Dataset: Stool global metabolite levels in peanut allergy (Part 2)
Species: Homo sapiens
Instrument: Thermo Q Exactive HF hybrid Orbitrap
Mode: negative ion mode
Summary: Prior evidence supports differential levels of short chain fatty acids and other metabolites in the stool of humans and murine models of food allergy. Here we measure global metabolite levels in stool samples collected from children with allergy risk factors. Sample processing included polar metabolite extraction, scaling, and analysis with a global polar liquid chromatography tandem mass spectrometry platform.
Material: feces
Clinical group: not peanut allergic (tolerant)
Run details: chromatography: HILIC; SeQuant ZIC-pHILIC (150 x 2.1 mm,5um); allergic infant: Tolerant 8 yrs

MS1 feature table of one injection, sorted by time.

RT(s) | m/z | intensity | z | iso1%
446 | 125.0348 | 1.9e5 | - | -
446 | 151.0605 | 1.1e5 | - | -
446 | 363.0803 | 8.6e4 | - | -
446 | 116.0708 | 7.8e4 | - | -
446 | 136.4072 | 7.6e4 | - | -
446 | 304.1258 | 5.2e4 | - | -
446 | 378.1671 | 5.2e4 | - | -
446 | 187.0970 | 4.6e4 | - | -
446 | 180.0955 | 4.6e4 | - | -
446 | 190.0717 | 4.6e4 | - | -
448 | 303.1558 | 9.5e4 | - | -
448 | 101.0234 | 8.5e4 | - | -
448 | 260.0777 | 6.4e4 | - | -
448 | 289.0557 | 4.5e4 | - | -
449 | 474.1478 | 2.1e5 | 1 | 20
449 | 215.1397 | 2.0e5 | - | -
449 | 150.0554 | 8.3e4 | - | -
449 | 311.0633 | 7.6e4 | - | -
449 | 237.0725 | 7.1e4 | - | -
450 | 330.0690 | 1.1e5 | - | -
450 | 161.0814 | 1.1e5 | - | -
450 | 243.0480 | 1.1e5 | - | -
450 | 368.0829 | 1.1e5 | - | -
450 | 205.1153 | 9.1e4 | - | -
450 | 165.0745 | 7.5e4 | - | -
450 | 135.0442 | 7.1e4 | - | -
450 | 300.0934 | 6.7e4 | - | -
450 | 213.1132 | 6.6e4 | - | -
450 | 370.0985 | 6.2e4 | - | -
450 | 332.0775 | 4.5e4 | - | -
452 | 189.0399 | 1.8e5 | - | -
452 | 358.1983 | 1.7e5 | - | -
452 | 174.0402 | 1.4e5 | - | -
452 | 146.9652 | 1.3e5 | - | -
452 | 386.0936 | 1.2e5 | - | -
452 | 159.0292 | 1.1e5 | - | -
452 | 261.0837 | 1.0e5 | - | -
452 | 204.0874 | 9.9e4 | - | -
452 | 306.1197 | 9.4e4 | - | -
452 | 411.2383 | 6.9e4 | - | -
452 | 457.1925 | 6.4e4 | - | -
452 | 142.0867 | 5.8e4 | - | -
452 | 217.0283 | 5.0e4 | - | -
452 | 453.2490 | 4.9e4 | - | -
452 | 167.0345 | 4.7e4 | - | -
454 | 268.0769 | 1.6e5 | - | -
454 | 143.1071 | 1.6e5 | - | -
454 | 247.0567 | 1.4e5 | - | -
454 | 193.0710 | 1.4e5 | - | -
454 | 241.0385 | 8.7e4 | - | -
454 | 227.0672 | 8.6e4 | - | -
454 | 298.0783 | 8.5e4 | - | -
454 | 201.0510 | 7.8e4 | - | -
454 | 301.1517 | 7.5e4 | - | -
454 | 177.0218 | 7.2e4 | - | -
454 | 377.1353 | 7.0e4 | - | -
454 | 258.0982 | 5.7e4 | - | -
454 | 124.0395 | 5.6e4 | - | -
454 | 351.0557 | 5.4e4 | - | -
454 | 296.0621 | 5.3e4 | - | -
454 | 80.9640 | 4.6e4 | - | -
454 | 107.8787 | 4.5e4 | - | -
456 | 320.0774 | 3.3e5 | - | -
456 | 184.0610 | 3.2e5 | - | -
456 | 100.0518 | 3.2e5 | - | -
456 | 244.0824 | 2.0e5 | - | -
456 | 259.0822 | 1.9e5 | - | -
456 | 198.0877 | 1.5e5 | - | -
456 | 307.1032 | 1.4e5 | - | -
456 | 247.0684 | 1.4e5 | - | -
456 | 193.0715 | 1.4e5 | - | -
456 | 205.0646 | 9.8e4 | - | -
456 | 140.0820 | 9.3e4 | - | -
456 | 201.0872 | 9.1e4 | - | -
456 | 106.0401 | 8.9e4 | - | -
456 | 130.1016 | 8.7e4 | - | -
456 | 130.1399 | 8.6e4 | - | -
456 | 273.1568 | 8.0e4 | - | -
456 | 155.0341 | 7.5e4 | - | -
456 | 314.0861 | 7.0e4 | - | -
456 | 308.1347 | 7.0e4 | - | -
456 | 237.0874 | 6.8e4 | - | -
456 | 215.0918 | 6.2e4 | - | -
456 | 340.0893 | 5.8e4 | - | -
456 | 232.0824 | 5.4e4 | - | -
456 | 461.2243 | 5.4e4 | - | -
456 | 356.1250 | 4.5e4 | - | -
457 | 585.2150 | 2.7e5 | 1 | 23
457 | 131.0836 | 2.4e5 | - | -
457 | 215.0821 | 2.2e5 | - | -
457 | 159.5344 | 2.1e5 | 2 | 22
457 | 160.0610 | 1.3e5 | - | -
457 | 157.0499 | 1.2e5 | - | -
457 | 261.1820 | 1.1e5 | - | -
457 | 257.0668 | 9.7e4 | - | -
457 | 236.0598 | 9.0e4 | - | -
457 | 273.0979 | 8.6e4 | - | -
457 | 281.2486 | 8.2e4 | - | -
457 | 257.0778 | 7.7e4 | - | -
457 | 200.0564 | 7.0e4 | - | -
